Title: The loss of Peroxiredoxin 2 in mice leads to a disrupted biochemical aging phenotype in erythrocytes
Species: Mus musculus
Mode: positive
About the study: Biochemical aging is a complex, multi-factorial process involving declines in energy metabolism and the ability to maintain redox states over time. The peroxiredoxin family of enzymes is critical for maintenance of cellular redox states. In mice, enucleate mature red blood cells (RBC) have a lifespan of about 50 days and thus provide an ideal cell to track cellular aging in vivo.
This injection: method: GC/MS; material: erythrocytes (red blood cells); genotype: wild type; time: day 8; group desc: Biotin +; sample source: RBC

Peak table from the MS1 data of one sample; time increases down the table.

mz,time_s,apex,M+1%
134.2,1029,1.0e5,-
430.3,1029,1.0e5,-
146.1,1030,9.9e4,-
340.3,1030,1.2e5,-
220.8,1030,9.3e4,-
194.1,1030,6.6e4,-
204.4,1030,6.1e4,-
355.1,1031,1.5e5,-
279.9,1031,8.6e4,-
356.0,1031,8.1e4,-
205.1,1031,1.1e5,-
204.1,1031,9.4e4,-
251.2,1031,6.5e4,-
146.6,1031,1.9e5,-
339.4,1031,6.5e4,-
132.6,1031,1.3e5,-
95.7,1031,1.2e5,-
148.9,1032,8.4e4,-
251.0,1033,9.3e4,-
280.2,1033,8.6e4,-
284.1,1033,6.4e4,-
266.4,1033,8.7e4,-
132.1,1033,7.8e4,-
146.3,1033,1.1e5,-
77.1,1033,9.9e4,-
210.0,1033,7.6e4,-
340.5,1034,8.1e4,-
78.1,1034,7.9e4,-
130.9,1034,6.3e4,-
268.0,1034,8.1e4,-
400.9,1034,7.8e4,-
328.0,1034,5.9e4,-
135.1,1034,1.1e5,-
116.8,1034,6.1e4,-
115.2,1034,6.0e4,-
253.1,1034,5.9e4,-
96.8,1035,7.5e4,-
269.1,1035,6.9e4,-
223.1,1035,6.7e4,-
145.4,1035,6.2e4,-
221.1,1035,1.6e5,-
192.9,1035,1.4e5,-
129.0,1035,6.9e4,-
55.2,1035,6.5e4,-
195.2,1035,5.9e4,-
343.1,1035,1.4e5,29
268.3,1035,6.2e4,-
279.6,1035,6.1e4,-
415.0,1036,8.4e4,-
430.2,1036,7.7e4,-
132.7,1036,1.2e5,-
95.4,1036,9.0e4,-
119.1,1036,8.1e4,-
165.0,1036,5.9e4,-
210.1,1036,1.0e5,-
325.9,1036,7.1e4,-
278.9,1036,6.4e4,-
179.2,1036,6.2e4,-
326.2,1037,8.9e4,-
280.1,1037,7.2e4,-
163.0,1037,6.8e4,-
130.9,1037,6.5e4,-
149.2,1037,1.1e5,-
189.0,1037,6.7e4,-
340.3,1038,8.8e4,-
328.0,1038,7.5e4,-
338.8,1038,6.4e4,-
134.0,1038,6.5e4,-
266.1,1038,6.4e4,-
253.1,1038,7.2e4,-
95.3,1039,1.1e5,-
149.0,1039,9.7e4,-
267.7,1039,6.0e4,-
204.6,1039,9.3e4,-
250.1,1039,6.3e4,-
356.2,1040,7.8e4,-
204.3,1040,7.5e4,-
190.1,1040,6.3e4,-
297.1,1040,6.1e4,-
205.3,1040,1.6e5,-
279.1,1041,6.3e4,-
222.3,1041,6.2e4,-
219.2,1041,6.3e4,-
280.5,1042,1.8e5,-
132.1,1042,6.6e4,-
131.4,1042,6.4e4,-
72.2,1042,1.9e5,-
177.1,1042,1.1e5,-
249.1,1042,1.0e5,-
401.1,1042,7.8e4,-
146.5,1042,1.8e5,-
133.2,1042,1.6e5,-
96.8,1042,7.1e4,-
250.0,1042,6.5e4,-
265.1,1043,1.2e5,-
310.6,1043,9.6e4,-
203.2,1043,7.5e4,-
147.9,1043,8.2e4,-
129.1,1043,7.0e4,-
339.3,1043,7.8e4,-
325.8,1043,7.5e4,-
414.8,1043,5.9e4,-
190.5,1044,1.1e5,-
210.2,1044,6.5e4,-
280.3,1044,1.4e5,-
203.4,1044,6.2e4,-
357.1,1045,5.8e4,-
327.1,1045,1.4e5,-
102.9,1045,5.8e4,-
354.9,1046,1.2e5,-
328.1,1046,6.1e4,-
340.3,1046,1.2e5,-
326.1,1046,8.6e4,-
204.5,1046,7.7e4,-
429.2,1047,2.1e5,-
269.1,1047,6.3e4,-
266.3,1047,5.9e4,-
205.2,1047,1.7e5,-
146.3,1047,1.0e5,-
415.2,1047,8.4e4,-
96.9,1047,8.1e4,-
401.1,1047,7.1e4,-
192.1,1047,1.2e5,-
220.2,1047,6.7e4,-
222.1,1048,7.5e4,-
430.2,1048,1.0e5,-
95.4,1048,7.6e4,-
190.3,1048,6.6e4,-
356.2,1048,6.2e4,-
194.1,1048,8.3e4,-
163.0,1048,7.7e4,-
253.2,1048,7.2e4,-
132.4,1049,1.0e5,-
145.9,1049,8.7e4,-
266.1,1049,8.1e4,-
145.1,1049,6.1e4,-
149.0,1049,9.8e4,-
221.2,1049,1.8e5,-
129.1,1049,6.0e4,-
81.1,1050,5.9e4,-
328.0,1050,7.5e4,-
223.1,1050,7.1e4,-
311.2,1051,6.3e4,-
69.1,1051,9.1e4,-
189.2,1051,8.5e4,-
134.2,1051,6.1e4,-
251.0,1051,8.0e4,-
131.1,1051,6.6e4,-
72.1,1052,9.0e4,-
340.0,1052,7.8e4,-
223.1,1052,7.4e4,-
237.1,1052,6.2e4,-
55.1,1052,1.2e5,-
313.1,1052,9.9e4,-
145.5,1052,8.4e4,-
210.2,1052,6.3e4,-
205.6,1052,1.4e5,-
203.0,1052,5.9e4,-
161.0,1053,6.2e4,-
57.1,1053,6.3e4,-
249.1,1053,1.1e5,-
190.2,1053,9.7e4,-
146.0,1053,7.9e4,-
118.9,1054,7.3e4,-
204.8,1054,9.1e4,-
149.2,1054,8.1e4,-
280.0,1054,1.1e5,-
163.1,1054,6.5e4,-
356.2,1054,8.3e4,-
431.1,1054,7.4e4,-
146.3,1055,1.3e5,-
177.2,1055,9.0e4,-
325.3,1055,7.7e4,-
117.0,1055,6.5e4,-
72.1,1055,1.2e5,-
210.2,1055,7.7e4,-
205.2,1055,1.6e5,-
219.2,1055,6.1e4,-
294.9,1056,8.5e4,30
135.1,1056,1.2e5,-
266.2,1056,7.8e4,-
280.1,1056,9.0e4,-
328.9,1056,7.4e4,-
339.6,1056,6.0e4,-
324.3,1056,8.9e4,-
190.2,1056,8.6e4,-
222.2,1056,6.4e4,-
134.5,1057,7.8e4,-
251.1,1057,6.6e4,-
399.1,1057,6.5e4,-
329.2,1057,5.9e4,34
203.0,1057,6.2e4,-
220.7,1057,8.7e4,-
163.0,1058,8.9e4,-
326.0,1058,8.6e4,-
176.7,1058,7.8e4,-
149.1,1058,9.1e4,-
328.1,1059,7.1e4,-
66.1,1059,7.8e4,-
82.1,1059,7.1e4,-
